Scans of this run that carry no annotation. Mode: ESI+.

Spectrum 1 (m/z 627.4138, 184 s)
59.064	6
219.174	100
433.364	10
434.372	27
567.218	4
592.472	5
609.466	8
610.405	37

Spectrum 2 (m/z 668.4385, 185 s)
309.211	76
310.215	60
323.223	67
324.228	54
383.240	17
384.250	14
564.249	11
608.424	10
608.500	100
650.495	12
651.307	17
651.324	6
651.336	12
668.436	90

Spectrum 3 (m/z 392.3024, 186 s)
149.023	100
150.026	46
167.033	10
168.039	6
280.161	9
351.307	39

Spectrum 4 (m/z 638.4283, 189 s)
59.063	14
307.108	1
363.175	4
526.187	2
553.254	2
578.372	3
582.247	4
585.477	2
593.363	3
603.350	2
603.466	1
603.502	3
621.307	21
638.425	100

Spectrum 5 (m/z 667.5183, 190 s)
309.210	23
323.225	17
383.249	5
607.494	15
667.517	100

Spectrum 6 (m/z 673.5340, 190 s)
329.242	100
367.281	18
389.264	4
673.532	62

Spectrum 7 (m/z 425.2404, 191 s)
80.950	21
237.159	6
323.217	11
323.238	9
324.226	77
343.192	24
367.283	74
384.215	9
384.253	10
425.236	100

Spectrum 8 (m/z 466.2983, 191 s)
169.026	10
179.023	6
323.214	14
406.229	47
425.125	6
431.264	100
431.345	15
449.139	4
449.267	31
449.315	4
449.364	6
466.303	40

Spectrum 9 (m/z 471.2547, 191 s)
323.225	1
327.288	3
328.292	11
329.245	1
390.378	1
413.267	8
436.282	3
436.295	2
436.304	1
436.388	2
454.312	1
471.255	100

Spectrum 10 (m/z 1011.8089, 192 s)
309.210	5
383.256	4
667.516	84
727.545	13
951.638	6
951.714	4
951.794	5
1011.808	100

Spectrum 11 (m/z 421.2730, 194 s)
113.001	23
169.026	92
257.003	4
326.044	5
338.199	6
403.356	5
421.270	100

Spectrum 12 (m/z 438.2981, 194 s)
113.001	17
169.026	84
421.272	100
438.298	25

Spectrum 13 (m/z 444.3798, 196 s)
59.063	39
310.217	3
315.173	2
323.225	6
324.230	15
381.370	3
384.242	3
399.247	6
409.372	3
427.222	2
427.302	4
427.328	3
427.368	3
444.379	100

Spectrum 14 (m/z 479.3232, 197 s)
59.063	24
88.113	100
89.117	23
413.274	5
479.325	74

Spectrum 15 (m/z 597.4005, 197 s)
219.174	100
319.224	8
562.492	11
580.369	6
580.503	4
597.405	71

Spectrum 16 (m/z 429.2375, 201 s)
59.066	6
88.110	6
102.129	4
308.961	4
309.053	4
411.357	6
429.239	100

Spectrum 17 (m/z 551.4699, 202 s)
119.086	10
279.236	13
389.331	8
401.337	8
431.239	36
439.134	16
491.304	9
497.436	19
515.442	24
515.458	7
533.390	13
533.456	100
534.465	21
551.474	59

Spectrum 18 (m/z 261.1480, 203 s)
98.975	100
140.005	55
141.005	40
141.036	15
141.045	6
158.995	32
159.032	28
159.978	4
160.001	51
160.036	24
198.997	18
201.058	5
201.075	18
261.148	10

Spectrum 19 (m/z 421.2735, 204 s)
169.028	11
256.991	5
338.180	5
386.334	100
403.353	6
404.342	51
421.268	22

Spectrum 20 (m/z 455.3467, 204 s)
301.145	5
302.139	9
397.303	8
413.265	7
414.274	88
455.349	100

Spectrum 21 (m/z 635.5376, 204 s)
59.063	8
59.071	1
219.177	2
220.177	2
276.097	15
337.206	7
355.213	23
355.228	5
553.259	2
572.349	4
617.458	14
618.279	4
635.530	100

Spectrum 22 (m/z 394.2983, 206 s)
57.074	3
149.022	18
150.026	24
151.029	21
152.032	16
168.040	4
169.038	4
195.122	10
229.921	3
281.168	3
282.168	20
311.209	4
377.319	5
394.300	100

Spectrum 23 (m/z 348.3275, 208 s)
88.114	3
98.983	7
112.075	2
113.058	11
174.995	8
176.989	4
179.109	3
250.210	2
252.992	6
265.154	3
265.198	3
331.000	18
331.018	2
348.327	100

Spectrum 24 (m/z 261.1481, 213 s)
98.978	100
99.979	43
140.004	37
141.036	10
158.993	14
159.033	19
159.990	24
160.036	17
200.021	15
201.025	21
201.040	16
201.065	16
201.111	14
208.172	12

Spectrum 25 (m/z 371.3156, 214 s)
59.064	72
88.114	61
101.060	15
111.043	39
129.054	100
135.113	16
147.064	34
199.150	9
241.173	10
259.188	34
284.166	17
284.223	17
329.166	6
354.349	19

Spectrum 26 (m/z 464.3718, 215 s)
74.097	56
165.091	90
181.026	12
341.019	9
391.287	5
429.090	22
429.373	61
447.107	5
447.284	100
464.369	78

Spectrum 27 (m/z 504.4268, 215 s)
164.084	5
165.094	9
205.125	7
324.207	6
353.212	7
391.280	4
428.366	100
446.374	52
469.350	14
504.427	61

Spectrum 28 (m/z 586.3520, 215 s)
119.086	44
181.101	4
273.257	5
273.270	4
413.266	26
435.252	9
435.311	9
569.330	100
569.361	12
569.382	21
569.410	16
586.349	34

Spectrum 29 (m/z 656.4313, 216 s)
88.113	17
266.174	7
281.264	2
413.264	4
582.244	10
583.231	10
583.251	2
596.405	7
621.504	4
638.428	5
639.314	36
656.432	100

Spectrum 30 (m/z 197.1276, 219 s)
113.037	46
113.070	3
137.108	6
155.077	23
155.091	6
197.126	100

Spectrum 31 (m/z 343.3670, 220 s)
59.070	15
69.035	9
88.115	51
163.077	59
197.123	7
256.164	35
256.207	4
298.312	100

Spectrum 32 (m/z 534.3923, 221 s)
88.080	5
88.113	49
143.152	9
144.109	3
144.158	3
346.183	3
397.032	3
409.066	7
433.159	4
439.120	7
439.142	3
451.278	3
534.393	100

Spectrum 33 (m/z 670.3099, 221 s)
541.162	11
597.221	17
653.278	100
670.302	16

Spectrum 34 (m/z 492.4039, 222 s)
102.129	100
307.107	5
363.173	10
475.298	9
492.405	47

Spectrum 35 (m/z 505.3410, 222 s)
59.063	15
115.090	7
127.081	1
133.066	5
187.146	1
337.189	3
447.375	4
488.300	4
505.338	100

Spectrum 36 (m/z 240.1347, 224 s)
85.042	27
127.085	69
135.067	3
139.089	3
149.027	7
155.091	3
156.081	4
177.058	10
180.978	7
195.119	5
198.123	7
222.162	3
223.126	6
240.136	100

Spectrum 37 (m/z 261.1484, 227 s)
98.976	100
99.979	23
140.005	30
141.004	31
141.040	15
158.995	16
159.033	38
159.998	23
160.035	28
177.092	12
201.014	20
201.029	7
201.071	36
220.098	11

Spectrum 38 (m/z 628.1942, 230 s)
207.032	7
223.063	24
241.074	4
266.998	19
281.052	18
297.082	6
341.014	19
355.069	83
371.100	100
429.088	17
445.120	27
593.156	8
628.193	66

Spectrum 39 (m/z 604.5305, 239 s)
197.128	21
199.032	21
214.157	55
267.132	92
324.207	18
325.209	54
326.221	27
413.259	97
517.295	100
559.481	36
586.491	52
586.521	27
587.324	27
587.418	64

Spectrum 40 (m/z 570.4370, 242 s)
133.065	3
177.091	39
245.230	2
255.230	4
371.205	6
385.208	4
489.467	12
499.451	4
507.470	2
517.463	11
535.478	5
553.400	3
553.474	9
570.434	100

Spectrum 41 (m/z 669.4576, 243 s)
59.062	7
219.175	100
279.095	10
279.184	6
413.258	9
596.369	33
606.452	5
609.363	4

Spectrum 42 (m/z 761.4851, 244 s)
179.106	5
219.174	91
688.395	4
744.456	12
761.484	100

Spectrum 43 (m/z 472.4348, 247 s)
59.062	9
102.130	51
297.182	7
352.251	21
352.273	7
409.412	8
413.264	55
414.267	100

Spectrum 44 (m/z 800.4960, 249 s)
149.023	14
150.025	11
167.031	9
184.077	8
391.283	46
392.287	59
393.293	43
409.323	6
413.265	12
414.272	8
740.354	11
782.541	13
782.577	11
800.488	100

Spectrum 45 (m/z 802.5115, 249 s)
299.206	5
327.193	29
345.204	5
485.210	4
767.471	22
785.476	67
802.508	100

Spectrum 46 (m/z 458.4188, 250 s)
88.113	100
147.121	7
398.297	39
400.373	5
413.339	14
441.370	13
458.419	97

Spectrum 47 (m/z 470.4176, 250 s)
88.110	15
100.112	55
351.259	60
410.286	100
412.259	9
412.408	9
421.371	24
435.371	46
435.402	5
453.380	76
470.416	69

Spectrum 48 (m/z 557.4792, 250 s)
167.075	21
177.158	12
283.258	16
371.227	13
372.229	27
401.415	14
419.431	43
437.254	24
437.436	29
437.444	28
465.437	30
540.254	22
540.410	27
557.477	100

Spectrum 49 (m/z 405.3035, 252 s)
57.073	6
71.088	8
84.083	2
113.135	3
127.149	7
149.025	54
167.036	3
279.156	4
293.181	5
322.214	10
345.230	4
363.224	4
387.266	4
405.300	100

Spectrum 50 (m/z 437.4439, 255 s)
88.113	17
113.133	4
149.023	72
150.026	31
167.033	13
168.036	7
262.148	4
279.160	6
280.162	9
350.341	7
391.283	7
392.288	100
419.382	5
437.444	13

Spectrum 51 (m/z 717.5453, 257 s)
184.073	33
391.287	2
445.315	2
463.332	22
597.445	2
619.426	4
620.419	2
659.284	3
699.539	3
700.379	1
700.530	5
700.559	2
717.555	100

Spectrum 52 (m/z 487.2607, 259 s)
83.050	2
88.114	5
97.075	5
159.023	4
171.118	7
211.048	3
323.165	2
339.049	4
353.190	36
357.721	3
367.029	2
404.237	2
427.066	3
487.260	100

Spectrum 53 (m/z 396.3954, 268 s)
59.063	100
338.340	14
351.343	6
396.394	80

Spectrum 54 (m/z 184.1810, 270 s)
58.073	8
59.062	10
59.068	4
82.998	19
84.082	33
101.109	53
124.027	14
184.178	100

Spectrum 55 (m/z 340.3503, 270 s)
88.115	2
102.088	2
102.126	3
169.097	2
171.079	6
197.082	3
211.095	4
213.120	2
239.162	3
253.161	3
270.275	7
305.316	6
323.320	10
340.353	100

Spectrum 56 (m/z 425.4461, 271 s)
88.080	6
88.113	100
89.059	6
93.068	6
102.128	13
133.080	6
239.152	7
240.154	10
295.267	5
324.231	11
338.211	15
407.257	6
408.350	42
425.452	26

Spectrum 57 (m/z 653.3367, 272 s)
262.984	1
297.115	2
323.176	3
369.178	2
391.099	3
391.117	2
401.223	1
413.264	7
413.282	3
447.167	9
447.195	4
509.175	2
636.513	1
653.335	100

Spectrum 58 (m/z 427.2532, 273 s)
88.114	1
164.983	17
179.002	23
194.993	3
219.032	2
247.064	7
261.075	3
329.144	2
427.253	100

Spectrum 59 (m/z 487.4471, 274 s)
59.064	14
59.072	4
69.048	4
88.115	32
97.077	31
173.129	4
427.220	7
427.247	58
469.353	22
469.373	11
469.393	7
487.442	100

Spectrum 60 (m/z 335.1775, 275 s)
149.025	18
159.080	5
215.139	9
241.164	5
241.189	8
243.178	11
271.208	31
277.154	4
279.121	14
283.138	4
293.123	4
293.217	4
305.167	10
335.179	100

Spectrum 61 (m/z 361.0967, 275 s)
91.058	3
141.074	6
164.072	2
164.082	5
205.035	3
215.146	11
223.053	23
240.983	8
241.060	3
279.121	12
301.078	5
305.031	15
344.155	5
361.094	100

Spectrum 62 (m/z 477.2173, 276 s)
215.145	11
223.053	16
271.207	18
279.115	25
305.035	16
335.178	56
361.096	41
417.161	100
477.215	6

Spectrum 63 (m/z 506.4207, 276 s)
88.114	97
116.145	7
321.021	15
321.039	6
377.087	37
433.153	20
489.213	40
506.424	100

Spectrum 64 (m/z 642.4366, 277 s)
119.086	5
385.290	5
487.335	4
505.347	6
511.188	5
512.189	8
513.199	10
568.263	6
569.254	13
625.321	100
625.406	19
642.437	12

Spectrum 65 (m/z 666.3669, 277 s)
509.183	12
565.248	9
621.309	100
666.368	80

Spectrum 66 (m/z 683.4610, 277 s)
500.446	5
510.189	13
511.192	18
566.251	8
567.253	19
621.311	4
622.310	21
623.315	100
624.441	5

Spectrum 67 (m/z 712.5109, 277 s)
88.115	48
89.115	38
509.190	15
565.239	14
621.300	82
621.344	16
627.433	33
643.269	11
643.288	31
644.281	35
644.306	32
694.365	100
694.393	31
695.438	12

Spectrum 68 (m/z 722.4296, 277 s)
101.109	2
102.130	39
509.186	2
565.250	2
621.313	28
722.429	100

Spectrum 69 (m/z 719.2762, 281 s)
184.073	30
471.096	1
659.249	3
701.553	2
719.275	100

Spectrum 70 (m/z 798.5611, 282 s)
184.073	19
780.549	51
798.558	100

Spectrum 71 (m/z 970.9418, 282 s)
350.341	92
350.367	11
509.187	20
565.237	21
621.266	4
621.302	100
621.328	31
622.312	19
638.337	36
660.404	6
660.886	7
683.229	25

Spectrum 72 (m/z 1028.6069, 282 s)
509.184	5
565.246	7
621.309	100
638.336	35
1028.607	12

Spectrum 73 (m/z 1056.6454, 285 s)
565.244	6
621.308	100
638.336	32
666.369	39
1056.645	20

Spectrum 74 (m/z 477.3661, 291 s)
59.063	100
223.053	11
239.141	6
271.210	9
335.176	31
361.081	6
361.101	15
392.231	7
394.228	11
417.157	50
417.294	13
441.377	7
445.353	22
460.296	8

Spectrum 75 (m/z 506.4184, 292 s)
88.113	90
418.371	4
446.367	7
506.422	100

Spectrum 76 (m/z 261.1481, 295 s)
71.954	8
98.975	100
99.002	9
99.978	26
99.986	14
101.006	38
140.004	55
141.003	17
141.049	50
158.992	18
159.031	42
160.034	54
201.066	20

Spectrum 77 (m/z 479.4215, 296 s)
88.114	100
89.117	24

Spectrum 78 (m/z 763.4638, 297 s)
143.155	100
184.076	5
616.169	14
763.455	66

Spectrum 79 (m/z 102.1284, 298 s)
58.068	4
60.048	52
60.085	28
74.100	3
102.129	100

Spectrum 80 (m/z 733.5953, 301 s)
184.073	28
675.542	100
733.595	16

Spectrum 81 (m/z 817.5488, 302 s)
163.112	7
219.174	19
364.188	6
470.225	9
503.294	5
526.293	10
576.272	12
632.334	19
688.394	60
713.489	7
744.458	23
757.536	5
800.516	12
817.545	100

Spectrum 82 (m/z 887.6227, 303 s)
88.115	13
184.071	2
219.169	2
455.303	8
697.503	9
697.526	26
698.532	18
699.526	28
786.612	6
800.558	5
827.446	8
827.462	8
829.540	2
887.620	100

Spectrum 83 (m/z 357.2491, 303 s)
69.078	5
86.098	4
118.924	7
147.005	5
162.946	36
184.075	12
195.924	5
213.128	7
222.018	10
236.240	14
239.146	7
264.269	5
348.242	43
357.250	100

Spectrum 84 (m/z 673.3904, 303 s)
120.084	12
184.077	100
386.291	84
560.063	50
656.446	82

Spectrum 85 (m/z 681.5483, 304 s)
468.473	3
474.462	1
492.474	2
498.486	14
509.184	3
565.250	3
621.308	13
622.475	31
679.373	1
681.549	100

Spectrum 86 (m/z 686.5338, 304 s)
184.073	39
514.458	28
638.449	46
675.541	100
676.545	6
686.528	25

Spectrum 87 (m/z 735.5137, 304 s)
184.073	26
185.074	8
186.079	4
514.464	4
638.455	8
676.545	16
677.552	100
697.529	19
705.507	9

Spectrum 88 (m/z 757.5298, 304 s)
514.460	13
638.451	26
697.525	100
705.513	5
757.532	44

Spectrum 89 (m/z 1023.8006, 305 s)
184.073	12
519.496	8
638.456	12
675.542	69
697.518	100
698.529	7
1005.646	11
1023.797	29

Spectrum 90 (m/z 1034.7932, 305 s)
514.456	5
638.451	17
697.524	100
698.527	8
1034.791	54

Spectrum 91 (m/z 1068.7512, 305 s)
638.449	25
677.422	3
697.518	78
698.497	3
698.530	24
765.444	6
765.457	4
1037.703	4
1068.758	100

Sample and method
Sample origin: Homo sapiens
Sample: material: plasma; method: reversed-phase LC-MS, positive mode, QTOF; treatment: peak exercise; clinical group: scleroderma, high risk, borderline pulmonary pressures
Study: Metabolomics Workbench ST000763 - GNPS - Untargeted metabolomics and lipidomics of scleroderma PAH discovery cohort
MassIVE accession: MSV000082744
